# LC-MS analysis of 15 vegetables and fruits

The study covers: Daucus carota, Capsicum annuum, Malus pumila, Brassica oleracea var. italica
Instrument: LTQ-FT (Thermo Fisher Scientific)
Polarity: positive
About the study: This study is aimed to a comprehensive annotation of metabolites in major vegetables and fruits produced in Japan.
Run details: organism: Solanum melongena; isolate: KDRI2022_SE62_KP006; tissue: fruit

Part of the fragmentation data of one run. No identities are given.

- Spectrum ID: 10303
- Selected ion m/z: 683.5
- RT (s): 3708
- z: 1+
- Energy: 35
Mass, I(rel)
317.3, 25
327.1, 7
335.2, 16
353.2, 100
369.2, 3
370.3, 3
447.1, 2
455.2, 3
491.3, 3
506.9, 4
509.0, 3
518.8, 6
525.3, 10
528.2, 2
529.1, 3
533.3, 2
547.4, 2
577.8, 3
603.7, 3
607.1, 4
624.1, 3
629.5, 5
630.7, 3
637.3, 3
647.4, 7
651.2, 93
652.1, 12
664.6, 4
665.4, 30
666.9, 3
END

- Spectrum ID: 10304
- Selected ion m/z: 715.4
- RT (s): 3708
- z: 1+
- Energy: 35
Mass, I(rel)
226.5, 2
227.1, 9
267.1, 23
331.2, 3
348.2, 4
349.2, 36
366.5, 4
367.1, 22
384.4, 19
385.1, 100
555.9, 6
556.9, 16
558.0, 3
578.2, 2
596.1, 3
660.2, 2
678.2, 4
679.3, 3
696.2, 8
697.2, 11
END

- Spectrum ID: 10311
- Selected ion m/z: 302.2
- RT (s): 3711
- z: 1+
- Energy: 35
Mass, I(rel)
216.1, 5
253.1, 14
270.1, 100
END

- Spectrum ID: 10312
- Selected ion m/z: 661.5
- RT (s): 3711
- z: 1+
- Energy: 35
Mass, I(rel)
221.0, 3
309.3, 3
325.2, 6
326.1, 6
357.1, 8
368.7, 2
464.5, 3
476.3, 5
494.0, 2
495.6, 5
497.1, 8
508.2, 2
509.3, 9
517.8, 3
523.5, 6
526.6, 5
527.3, 2
541.2, 2
559.4, 2
562.3, 3
586.3, 7
587.4, 2
594.5, 4
611.7, 6
612.4, 6
616.4, 4
618.9, 2
619.5, 5
621.3, 3
626.4, 2
630.2, 100
644.3, 54
645.5, 2
END

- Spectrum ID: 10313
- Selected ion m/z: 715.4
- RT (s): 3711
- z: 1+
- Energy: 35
Mass, I(rel)
227.0, 9
245.0, 2
267.1, 20
348.2, 4
349.1, 29
367.0, 20
385.0, 100
555.9, 4
557.0, 10
678.2, 2
679.1, 4
696.2, 5
697.2, 9
END

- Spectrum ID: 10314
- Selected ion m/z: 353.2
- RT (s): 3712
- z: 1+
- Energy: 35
Mass, I(rel)
195.0, 55
235.0, 7
252.9, 3
317.2, 8
335.2, 100
END

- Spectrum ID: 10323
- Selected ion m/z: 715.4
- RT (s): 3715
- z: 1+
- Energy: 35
Mass, I(rel)
225.0, 2
227.0, 14
244.8, 2
267.1, 19
348.3, 4
349.2, 23
367.0, 30
384.4, 19
385.1, 100
539.2, 2
556.0, 5
557.0, 11
558.1, 2
678.1, 4
679.2, 3
696.1, 7
697.2, 12
END

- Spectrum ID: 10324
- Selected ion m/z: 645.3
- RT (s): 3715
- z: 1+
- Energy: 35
Mass, I(rel)
448.2, 2
490.2, 5
492.2, 3
522.2, 8
595.3, 3
613.2, 100
END

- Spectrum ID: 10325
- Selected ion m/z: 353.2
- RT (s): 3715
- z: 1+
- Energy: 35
Mass, I(rel)
195.0, 42
235.1, 6
317.2, 9
335.2, 100
END

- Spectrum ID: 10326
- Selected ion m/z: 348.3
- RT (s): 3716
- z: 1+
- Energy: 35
Mass, I(rel)
147.0, 5
154.9, 20
156.0, 19
172.9, 58
174.0, 54
195.2, 3
201.0, 7
209.1, 7
215.3, 6
219.3, 4
223.0, 9
227.1, 4
241.0, 7
251.4, 6
257.1, 17
259.0, 5
275.2, 10
278.3, 4
279.2, 6
280.8, 8
283.3, 3
288.8, 5
291.2, 5
293.4, 4
295.5, 5
296.2, 35
303.0, 5
305.4, 9
311.2, 4
313.9, 74
320.9, 4
329.0, 13
330.0, 3
331.2, 100
332.3, 4
340.1, 3
END

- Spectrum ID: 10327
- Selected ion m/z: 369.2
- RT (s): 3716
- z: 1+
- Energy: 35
Mass, I(rel)
169.1, 2
181.1, 2
197.0, 4
211.0, 78
223.1, 8
227.2, 2
228.9, 14
239.0, 6
240.1, 2
248.3, 5
251.1, 25
295.3, 4
307.2, 3
309.2, 3
311.3, 2
315.1, 2
327.4, 4
333.3, 99
337.1, 3
341.3, 3
350.3, 23
351.2, 100
351.9, 4
END

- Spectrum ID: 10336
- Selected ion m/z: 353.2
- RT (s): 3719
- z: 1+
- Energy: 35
Mass, I(rel)
195.1, 44
235.1, 8
317.4, 12
335.2, 100
END

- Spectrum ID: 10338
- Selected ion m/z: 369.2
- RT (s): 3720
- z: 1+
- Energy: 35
Mass, I(rel)
211.0, 70
223.1, 7
224.9, 3
227.2, 2
228.7, 14
239.1, 8
248.3, 3
251.1, 15
257.1, 2
268.9, 2
277.2, 2
295.1, 5
299.3, 2
310.2, 3
315.2, 7
323.2, 3
327.3, 5
333.2, 100
341.3, 2
349.7, 4
350.6, 20
351.3, 90
END

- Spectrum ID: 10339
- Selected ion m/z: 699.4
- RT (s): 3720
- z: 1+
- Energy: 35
Mass, I(rel)
211.0, 4
333.2, 11
351.2, 3
369.2, 100
667.1, 2
681.3, 11
END

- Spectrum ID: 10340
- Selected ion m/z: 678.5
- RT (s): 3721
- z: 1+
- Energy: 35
Mass, I(rel)
270.3, 7
282.0, 11
338.3, 16
347.5, 11
368.5, 13
370.8, 7
377.4, 9
384.1, 15
393.0, 9
397.3, 8
418.4, 10
436.2, 28
453.5, 17
454.3, 36
467.4, 8
468.3, 46
484.5, 11
485.8, 51
486.5, 27
493.7, 7
507.3, 9
509.2, 8
520.7, 12
549.4, 8
557.3, 8
563.9, 10
596.5, 10
610.5, 8
616.3, 16
619.8, 9
628.3, 18
632.6, 14
646.3, 35
648.5, 15
650.7, 8
660.3, 100
END

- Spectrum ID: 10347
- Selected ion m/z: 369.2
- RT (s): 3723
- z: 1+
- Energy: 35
Mass, I(rel)
181.1, 2
195.2, 3
207.1, 3
211.0, 71
223.0, 6
229.0, 12
239.0, 6
251.0, 21
253.0, 2
256.1, 4
268.9, 7
280.6, 2
315.2, 3
323.1, 2
327.0, 2
332.7, 4
333.3, 83
350.5, 11
351.2, 100
END

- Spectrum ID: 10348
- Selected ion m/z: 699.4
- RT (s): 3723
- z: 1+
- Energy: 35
Mass, I(rel)
211.1, 4
251.1, 2
333.2, 11
351.2, 3
369.2, 100
385.7, 2
667.2, 2
681.3, 10
END

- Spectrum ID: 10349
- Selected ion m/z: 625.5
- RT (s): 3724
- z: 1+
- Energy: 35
Mass, I(rel)
295.2, 7
307.1, 2
324.2, 9
330.5, 2
335.4, 2
360.3, 3
371.3, 2
379.1, 3
389.5, 2
415.4, 4
417.4, 6
422.4, 2
435.3, 13
453.6, 4
462.3, 18
471.5, 3
488.1, 10
489.3, 4
490.7, 3
495.3, 4
503.3, 3
507.2, 25
537.4, 3
550.9, 3
556.2, 3
571.5, 20
579.3, 4
589.4, 55
607.3, 100
608.2, 11
616.6, 2
END

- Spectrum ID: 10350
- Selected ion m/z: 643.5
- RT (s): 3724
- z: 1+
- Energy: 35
Mass, I(rel)
277.1, 4
299.3, 3
320.9, 3
335.3, 6
342.1, 3
409.6, 2
415.2, 6
433.1, 2
451.1, 6
467.0, 3
469.4, 3
470.3, 4
483.3, 2
487.5, 3
490.2, 8
504.6, 2
513.3, 4
520.2, 5
522.1, 76
528.8, 3
543.2, 2
549.9, 3
551.0, 3
583.3, 3
585.2, 4
587.3, 5
588.9, 2
593.6, 3
597.3, 8
599.4, 2
607.5, 3
611.2, 100
612.1, 4
625.4, 48
626.5, 6
634.3, 7
END

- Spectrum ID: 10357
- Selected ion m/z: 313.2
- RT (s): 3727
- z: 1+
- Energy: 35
Mass, I(rel)
277.1, 8
295.1, 100
END

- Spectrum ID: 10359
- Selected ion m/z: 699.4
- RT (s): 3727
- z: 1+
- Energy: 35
Mass, I(rel)
211.0, 2
251.1, 3
333.2, 9
351.2, 4
369.3, 100
681.3, 9
END

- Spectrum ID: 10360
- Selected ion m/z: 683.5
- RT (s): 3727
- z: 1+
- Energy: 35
Mass, I(rel)
317.1, 17
318.3, 16
335.3, 19
336.1, 9
353.3, 100
354.3, 49
377.1, 8
430.8, 7
447.6, 4
450.3, 3
461.3, 4
489.4, 5
493.2, 22
497.4, 3
509.3, 4
510.1, 8
525.2, 9
526.1, 7
529.3, 8
548.7, 5
565.4, 11
566.4, 9
595.4, 5
602.8, 3
605.1, 3
611.5, 8
621.4, 4
629.5, 5
638.4, 9
647.0, 8
648.4, 15
652.3, 30
665.0, 14
666.2, 42
667.2, 22
674.9, 8
END

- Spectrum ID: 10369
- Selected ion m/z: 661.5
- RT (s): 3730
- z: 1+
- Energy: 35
Mass, I(rel)
204.0, 7
257.1, 5
261.3, 3
289.0, 3
300.1, 5
325.3, 7
335.2, 5
357.0, 9
367.1, 4
383.1, 3
413.3, 6
417.2, 3
451.3, 29
462.2, 3
469.4, 7
476.4, 4
485.6, 8
488.7, 6
496.3, 4
538.3, 4
540.3, 4
549.3, 3
575.0, 5
585.0, 5
589.8, 3
603.4, 3
607.4, 4
616.1, 6
617.3, 10
619.4, 20
625.1, 11
628.7, 17
629.4, 80
633.3, 4
643.2, 100
644.1, 31
END

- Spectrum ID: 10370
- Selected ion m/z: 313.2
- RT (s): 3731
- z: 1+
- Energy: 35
Mass, I(rel)
236.0, 2
271.2, 2
277.1, 4
295.1, 100
296.0, 2
END

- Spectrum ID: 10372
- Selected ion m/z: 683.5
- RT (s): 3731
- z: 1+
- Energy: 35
Mass, I(rel)
204.9, 3
273.3, 3
317.2, 32
335.2, 27
349.1, 3
353.2, 100
385.2, 3
398.2, 3
428.5, 4
447.7, 3
449.3, 4
509.3, 5
517.5, 6
518.1, 3
521.2, 3
525.2, 6
529.3, 5
547.1, 3
565.2, 12
571.1, 4
591.2, 5
593.4, 3
602.2, 3
605.4, 5
621.4, 3
629.5, 4
637.4, 6
639.4, 4
646.2, 5
647.3, 15
649.5, 3
651.2, 15
652.7, 6
664.8, 13
665.4, 36
666.1, 3
END

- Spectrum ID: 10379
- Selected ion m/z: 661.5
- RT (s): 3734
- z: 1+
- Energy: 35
Mass, I(rel)
211.2, 4
243.4, 6
267.1, 5
293.2, 6
325.2, 6
385.3, 7
451.0, 19
455.5, 7
464.3, 10
467.5, 12
469.4, 10
474.4, 10
478.4, 6
483.2, 12
487.2, 4
494.2, 6
495.3, 6
497.4, 9
499.2, 7
508.2, 9
517.3, 10
546.5, 4
550.3, 4
580.2, 6
611.1, 6
614.9, 6
616.4, 10
617.5, 9
619.7, 12
623.4, 4
625.5, 4
629.3, 73
642.6, 23
643.3, 100
644.3, 12
645.9, 11
END

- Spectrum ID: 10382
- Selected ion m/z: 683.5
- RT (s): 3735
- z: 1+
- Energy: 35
Mass, I(rel)
235.3, 2
293.2, 4
317.2, 11
335.2, 21
353.2, 100
369.9, 2
422.0, 2
484.1, 3
517.7, 6
521.4, 3
524.7, 7
547.0, 3
553.1, 5
565.1, 10
565.7, 6
592.9, 5
595.0, 5
611.3, 3
629.5, 3
637.1, 2
647.2, 7
651.2, 9
652.1, 7
655.8, 2
665.3, 41
666.2, 3
END

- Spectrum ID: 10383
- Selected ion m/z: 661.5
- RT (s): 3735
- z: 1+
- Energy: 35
Mass, I(rel)
326.3, 6
341.2, 7
342.1, 7
350.1, 8
368.1, 19
370.1, 11
375.1, 6
379.3, 9
418.5, 11
419.4, 6
426.3, 13
446.3, 13
451.3, 9
452.5, 16
470.4, 5
487.8, 21
492.8, 12
495.4, 10
499.8, 8
504.5, 5
509.0, 7
515.9, 12
516.6, 5
544.0, 6
545.3, 10
548.0, 16
556.0, 13
572.8, 7
612.6, 6
616.8, 5
619.5, 14
626.5, 9
630.2, 13
630.9, 10
644.3, 100
645.3, 11
END

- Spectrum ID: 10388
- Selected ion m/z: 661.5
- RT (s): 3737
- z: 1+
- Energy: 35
Mass, I(rel)
226.2, 7
278.0, 21
315.3, 7
337.2, 9
345.2, 13
368.2, 6
413.0, 7
451.3, 14
468.8, 9
473.4, 14
479.6, 10
481.5, 17
488.7, 6
517.3, 10
519.2, 9
538.2, 8
555.4, 15
571.1, 6
580.2, 6
603.2, 9
604.6, 9
605.4, 6
607.3, 10
615.1, 14
617.3, 15
617.9, 12
619.4, 10
625.1, 31
625.8, 8
629.1, 45
630.2, 10
633.4, 8
640.7, 9
643.2, 100
644.3, 11
652.5, 30
END

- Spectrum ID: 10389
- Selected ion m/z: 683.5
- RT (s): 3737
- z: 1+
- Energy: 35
Mass, I(rel)
235.0, 9
250.1, 2
258.3, 2
267.2, 2
291.1, 3
317.3, 24
335.2, 27
353.3, 100
356.3, 2
369.1, 6
382.3, 2
423.8, 2
437.0, 2
490.9, 3
503.3, 2
517.6, 6
518.8, 3
524.6, 2
525.3, 4
547.2, 7
565.2, 11
573.9, 5
583.6, 3
588.3, 3
601.6, 3
637.4, 3
647.3, 13
648.0, 2
651.1, 4
652.1, 5
655.4, 2
665.4, 55
666.3, 6
END

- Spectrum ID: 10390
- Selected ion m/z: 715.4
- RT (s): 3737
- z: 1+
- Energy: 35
Mass, I(rel)
227.1, 6
267.1, 54
348.3, 6
349.2, 34
367.1, 31
383.0, 3
384.3, 19
385.1, 100
478.2, 3
556.1, 6
557.1, 11
558.1, 4
560.1, 2
578.2, 7
579.2, 2
596.1, 10
597.1, 6
678.1, 3
679.2, 7
696.1, 9
697.3, 16
END

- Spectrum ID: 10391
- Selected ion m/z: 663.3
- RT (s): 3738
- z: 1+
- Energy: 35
Mass, I(rel)
222.0, 8
255.2, 7
275.0, 10
293.3, 8
295.3, 8
325.8, 9
337.2, 27
345.3, 9
369.5, 9
443.4, 7
453.2, 7
459.7, 14
497.7, 14
509.2, 9
539.3, 15
545.4, 14
577.0, 17
577.8, 13
581.5, 12
589.2, 16
592.5, 9
595.2, 7
601.8, 12
603.5, 18
609.3, 10
619.3, 38
621.0, 16
627.1, 49
631.3, 26
632.5, 12
641.5, 11
645.0, 100
646.3, 23
648.5, 10
653.3, 15
654.0, 19
END

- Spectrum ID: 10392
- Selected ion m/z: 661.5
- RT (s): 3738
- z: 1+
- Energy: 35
Mass, I(rel)
254.3, 6
307.3, 8
312.9, 7
322.2, 8
329.2, 13
332.2, 10
343.1, 6
379.2, 10
380.3, 8
433.8, 6
452.3, 10
497.2, 27
500.6, 17
537.7, 7
543.2, 16
557.4, 27
558.6, 10
576.3, 6
595.1, 10
597.4, 10
600.7, 8
603.0, 14
616.4, 16
618.8, 12
619.8, 16
620.5, 6
621.3, 8
626.4, 29
630.6, 27
632.2, 7
633.3, 10
640.3, 11
644.3, 100
645.1, 54
652.9, 10
654.0, 7
END

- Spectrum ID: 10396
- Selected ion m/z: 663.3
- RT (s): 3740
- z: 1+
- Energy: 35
Mass, I(rel)
209.3, 8
303.1, 12
322.2, 8
337.4, 14
350.3, 9
365.8, 8
368.4, 8
369.3, 10
371.2, 6
413.4, 7
423.1, 6
428.5, 6
429.6, 6
443.2, 5
451.5, 5
453.2, 22
469.3, 7
470.1, 16
471.1, 17
473.4, 5
488.9, 5
500.3, 11
501.2, 5
508.7, 5
551.1, 10
558.8, 10
600.5, 18
609.3, 5
617.1, 19
619.5, 69
626.4, 15
627.4, 32
644.2, 23
645.2, 100
646.3, 11
654.3, 17
END

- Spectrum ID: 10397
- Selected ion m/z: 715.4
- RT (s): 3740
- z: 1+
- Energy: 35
Mass, I(rel)
227.1, 9
244.8, 2
267.0, 45
348.4, 8
349.2, 41
367.1, 38
384.3, 21
385.1, 100
399.2, 2
478.1, 3
538.4, 2
556.1, 5
557.0, 17
558.1, 5
561.3, 2
578.0, 3
579.1, 4
596.0, 5
597.1, 5
678.2, 4
679.2, 9
696.2, 7
697.2, 20
END

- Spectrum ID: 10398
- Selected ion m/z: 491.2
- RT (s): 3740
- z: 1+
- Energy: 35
Mass, I(rel)
162.9, 2
262.5, 3
278.3, 5
281.1, 3
299.1, 100
303.3, 2
306.2, 3
319.3, 2
324.9, 5
329.4, 2
334.1, 3
337.1, 3
350.5, 3
357.5, 2
361.3, 2
363.4, 2
393.2, 3
401.1, 6
405.5, 2
419.3, 2
430.5, 2
445.2, 5
447.5, 3
454.5, 6
455.6, 8
463.3, 3
472.4, 24
473.3, 25
END

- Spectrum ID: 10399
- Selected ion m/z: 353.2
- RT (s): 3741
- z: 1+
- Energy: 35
Mass, I(rel)
163.1, 2
195.0, 23
235.1, 8
243.4, 4
253.2, 3
261.2, 5
307.3, 2
308.7, 3
317.3, 8
335.2, 100
343.7, 2
END

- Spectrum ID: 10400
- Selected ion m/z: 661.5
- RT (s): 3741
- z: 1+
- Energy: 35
Mass, I(rel)
247.2, 31
265.2, 16
277.4, 18
291.2, 16
336.3, 19
362.3, 20
366.4, 25
368.2, 28
382.3, 21
406.0, 23
453.3, 17
458.0, 30
468.3, 21
470.2, 34
487.7, 27
496.1, 26
502.3, 29
526.2, 23
528.8, 20
544.1, 35
567.0, 40
572.3, 48
585.6, 25
591.3, 28
595.2, 17
600.5, 20
602.1, 24
608.2, 27
608.9, 22
616.1, 17
619.4, 100
620.4, 26
627.2, 41
630.4, 35
644.0, 45
646.4, 28
END

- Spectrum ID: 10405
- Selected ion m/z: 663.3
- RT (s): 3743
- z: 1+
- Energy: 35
Mass, I(rel)
309.0, 6
315.3, 9
337.4, 9
346.4, 6
352.5, 4
368.8, 6
397.2, 11
411.6, 8
435.3, 7
453.2, 15
464.4, 4
471.3, 12
489.2, 24
490.6, 9
493.9, 6
498.1, 10
500.4, 5
504.3, 5
535.2, 5
543.0, 5
545.2, 8
559.5, 5
571.5, 5
572.6, 14
601.6, 8
603.5, 4
605.2, 8
613.3, 6
618.9, 4
619.5, 54
626.6, 13
627.3, 6
645.0, 100
646.5, 10
652.7, 5
653.4, 6
END

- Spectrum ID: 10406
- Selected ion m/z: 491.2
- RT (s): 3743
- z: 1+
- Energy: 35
Mass, I(rel)
162.8, 3
249.0, 4
251.2, 5
269.9, 2
273.4, 3
299.1, 100
319.2, 2
349.3, 5
357.2, 3
389.2, 2
445.3, 2
453.8, 3
454.5, 12
455.4, 3
457.0, 3
458.7, 3
462.4, 4
472.7, 16
473.5, 23
474.5, 6
480.1, 4
END
